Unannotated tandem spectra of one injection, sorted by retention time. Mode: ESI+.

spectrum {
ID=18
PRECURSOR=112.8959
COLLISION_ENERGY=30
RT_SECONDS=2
M/Z	norm. int.
61.0897	0.188
70.0655	0.201
97.9725	0.202
112.8957	1.000
}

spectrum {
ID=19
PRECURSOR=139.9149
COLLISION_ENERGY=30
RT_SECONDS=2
M/Z	norm. int.
59.1789	0.606
67.9535	0.615
116.2991	0.758
116.9726	1.000
124.4160	0.725
132.9818	0.729
}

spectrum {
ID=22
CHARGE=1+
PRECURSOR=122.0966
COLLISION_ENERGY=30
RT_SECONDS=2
M/Z	norm. int.
122.0707	0.010
122.0966	1.000
}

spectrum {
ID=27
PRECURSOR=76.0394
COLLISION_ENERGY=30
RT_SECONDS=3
M/Z	norm. int.
57.9571	0.791
60.4265	0.706
72.3706	0.858
74.0284	0.703
74.4123	0.782
76.0394	1.000
}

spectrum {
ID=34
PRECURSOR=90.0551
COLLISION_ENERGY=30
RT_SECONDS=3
M/Z	norm. int.
72.0809	1.000
}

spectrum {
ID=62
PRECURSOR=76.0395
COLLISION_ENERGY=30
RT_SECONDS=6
M/Z	norm. int.
60.8597	0.586
71.4288	0.646
72.6989	0.680
76.0394	1.000
}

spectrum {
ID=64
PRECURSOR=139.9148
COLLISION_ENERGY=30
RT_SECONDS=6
M/Z	norm. int.
59.6645	0.834
61.5698	0.798
64.8222	0.895
69.9419	0.852
97.8318	0.951
112.3717	0.923
116.9722	1.000
}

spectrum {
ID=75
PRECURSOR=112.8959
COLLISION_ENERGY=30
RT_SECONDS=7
M/Z	norm. int.
67.5322	0.848
77.4293	0.680
96.0444	1.000
109.8302	0.751
}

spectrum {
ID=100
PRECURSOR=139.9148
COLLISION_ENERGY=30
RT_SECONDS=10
M/Z	norm. int.
60.8469	0.759
64.1422	0.869
87.4222	0.869
91.9039	0.874
94.7833	0.940
116.9725	1.000
}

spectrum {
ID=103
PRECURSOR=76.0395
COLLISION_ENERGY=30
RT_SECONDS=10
M/Z	norm. int.
51.5011	0.571
56.2381	0.605
66.3847	0.590
76.0395	1.000
}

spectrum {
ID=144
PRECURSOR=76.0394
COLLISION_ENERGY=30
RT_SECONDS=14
M/Z	norm. int.
52.2246	0.514
54.5620	0.663
61.0506	0.667
76.0395	1.000
}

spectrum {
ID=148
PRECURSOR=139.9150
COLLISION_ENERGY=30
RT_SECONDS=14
M/Z	norm. int.
58.6739	0.891
60.6188	1.000
63.4081	0.986
70.2009	0.926
108.9483	0.923
112.4540	0.952
124.5326	0.991
}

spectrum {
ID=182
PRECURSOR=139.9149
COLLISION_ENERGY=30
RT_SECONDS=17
M/Z	norm. int.
95.8823	0.871
116.9717	1.000
127.9599	0.882
}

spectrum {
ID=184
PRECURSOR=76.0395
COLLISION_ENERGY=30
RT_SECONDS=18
M/Z	norm. int.
55.8616	1.000
}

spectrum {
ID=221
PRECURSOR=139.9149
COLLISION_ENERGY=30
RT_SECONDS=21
M/Z	norm. int.
86.1485	1.000
108.0155	0.882
}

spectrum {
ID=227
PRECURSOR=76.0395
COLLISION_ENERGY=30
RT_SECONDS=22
M/Z	norm. int.
50.9730	0.473
51.2466	0.545
51.5274	0.526
51.9882	0.471
52.0020	0.420
52.6859	0.478
53.2867	0.485
53.6952	0.481
54.0212	0.473
54.5188	0.474
54.9439	0.455
55.3957	0.496
55.4131	0.519
56.4529	0.480
57.0582	0.458
57.6787	0.515
58.0458	0.500
60.7964	0.470
60.9046	0.489
63.0251	0.642
67.6738	0.523
67.8331	0.528
69.1266	0.538
70.7832	0.569
72.3918	0.541
73.0224	0.502
73.0622	0.522
76.0394	1.000
}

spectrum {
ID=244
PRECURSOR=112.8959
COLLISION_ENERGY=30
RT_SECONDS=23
M/Z	norm. int.
70.0653	0.679
72.9413	0.646
96.0804	0.739
105.9701	0.777
112.8960	1.000
}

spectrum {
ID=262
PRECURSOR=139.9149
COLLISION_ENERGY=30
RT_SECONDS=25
M/Z	norm. int.
63.8233	1.000
81.1754	0.956
}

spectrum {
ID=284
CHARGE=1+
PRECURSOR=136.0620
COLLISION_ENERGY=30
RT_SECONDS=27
M/Z	norm. int.
50.9905	0.022
136.0619	1.000
}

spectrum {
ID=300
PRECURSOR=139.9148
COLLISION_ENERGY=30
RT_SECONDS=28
M/Z	norm. int.
68.7507	0.812
87.9623	0.984
102.2184	1.000
}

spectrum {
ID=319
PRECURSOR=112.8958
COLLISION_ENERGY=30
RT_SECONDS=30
M/Z	norm. int.
70.0653	0.224
112.8956	1.000
}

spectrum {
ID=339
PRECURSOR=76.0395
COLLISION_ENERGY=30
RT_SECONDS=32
M/Z	norm. int.
76.0397	1.000
}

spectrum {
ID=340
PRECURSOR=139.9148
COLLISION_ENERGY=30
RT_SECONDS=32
M/Z	norm. int.
55.3260	0.858
55.4503	0.861
63.2440	0.948
67.5797	0.798
68.2775	0.845
74.4506	1.000
86.4513	0.957
87.4949	0.812
96.7540	0.860
124.4062	0.845
}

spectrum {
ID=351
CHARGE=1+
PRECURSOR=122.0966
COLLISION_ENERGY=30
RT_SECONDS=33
M/Z	norm. int.
79.0544	0.018
122.0966	1.000
}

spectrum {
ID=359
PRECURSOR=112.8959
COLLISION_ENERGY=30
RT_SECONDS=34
M/Z	norm. int.
70.0652	0.622
91.6308	0.469
112.8953	1.000
}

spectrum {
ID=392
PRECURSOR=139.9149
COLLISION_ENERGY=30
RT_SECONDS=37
M/Z	norm. int.
56.2939	0.840
60.2241	1.000
60.6907	0.789
109.8296	0.944
125.8727	0.940
}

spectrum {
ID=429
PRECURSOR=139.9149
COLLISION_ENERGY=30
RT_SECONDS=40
M/Z	norm. int.
52.4643	0.991
56.4618	0.899
88.6210	0.870
92.8811	0.988
102.9540	1.000
}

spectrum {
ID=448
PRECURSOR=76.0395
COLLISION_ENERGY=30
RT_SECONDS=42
M/Z	norm. int.
61.9571	0.458
76.0396	1.000
}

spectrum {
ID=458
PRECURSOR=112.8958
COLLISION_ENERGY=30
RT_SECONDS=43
M/Z	norm. int.
60.4547	0.404
112.8955	1.000
}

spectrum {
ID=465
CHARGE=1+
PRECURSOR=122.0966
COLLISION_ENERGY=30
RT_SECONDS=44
M/Z	norm. int.
79.0544	0.008
122.0966	1.000
}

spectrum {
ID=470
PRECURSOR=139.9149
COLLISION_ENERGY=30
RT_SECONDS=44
M/Z	norm. int.
66.2745	0.862
104.0313	0.896
120.4276	1.000
125.9790	0.838
}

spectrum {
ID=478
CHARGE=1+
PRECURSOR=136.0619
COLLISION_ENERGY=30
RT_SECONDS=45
M/Z	norm. int.
90.9674	0.024
136.0620	1.000
}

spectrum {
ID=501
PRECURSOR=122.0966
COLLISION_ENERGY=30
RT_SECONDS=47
M/Z	norm. int.
79.0545	0.009
122.0967	1.000
}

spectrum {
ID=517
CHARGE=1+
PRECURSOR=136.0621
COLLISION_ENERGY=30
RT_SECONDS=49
M/Z	norm. int.
97.4188	0.025
136.0620	1.000
}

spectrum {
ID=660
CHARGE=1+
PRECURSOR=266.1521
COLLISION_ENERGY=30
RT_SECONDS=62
M/Z	norm. int.
59.0495	0.872
95.9586	0.090
115.0757	1.000
231.1592	0.109
266.1489	0.982
}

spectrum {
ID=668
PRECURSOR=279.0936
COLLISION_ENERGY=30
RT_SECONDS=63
M/Z	norm. int.
170.0999	0.008
201.0466	0.029
219.0571	0.119
234.0983	0.025
279.0936	1.000
}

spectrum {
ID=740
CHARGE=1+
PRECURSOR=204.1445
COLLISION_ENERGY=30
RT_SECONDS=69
M/Z	norm. int.
51.0341	0.010
51.0372	0.006
144.1040	0.132
204.1444	1.000
}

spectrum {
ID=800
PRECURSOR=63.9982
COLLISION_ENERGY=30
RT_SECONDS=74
M/Z	norm. int.
62.0383	1.000
}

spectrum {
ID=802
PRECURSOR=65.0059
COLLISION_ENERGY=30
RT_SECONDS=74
M/Z	norm. int.
54.7294	0.011
59.9668	0.030
62.5903	0.013
65.0058	1.000
}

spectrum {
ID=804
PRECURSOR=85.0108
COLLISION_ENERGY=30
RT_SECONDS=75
M/Z	norm. int.
52.9718	0.011
56.9720	0.013
57.0531	0.015
85.0108	1.000
}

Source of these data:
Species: Arabidopsis thaliana
Mass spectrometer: Thermo Q Exactive HF hybrid Orbitrap
Material: plant tissue
Method: HILIC amide, positive mode
Dataset: Arabidopsis Nit1 knockout metabolomics
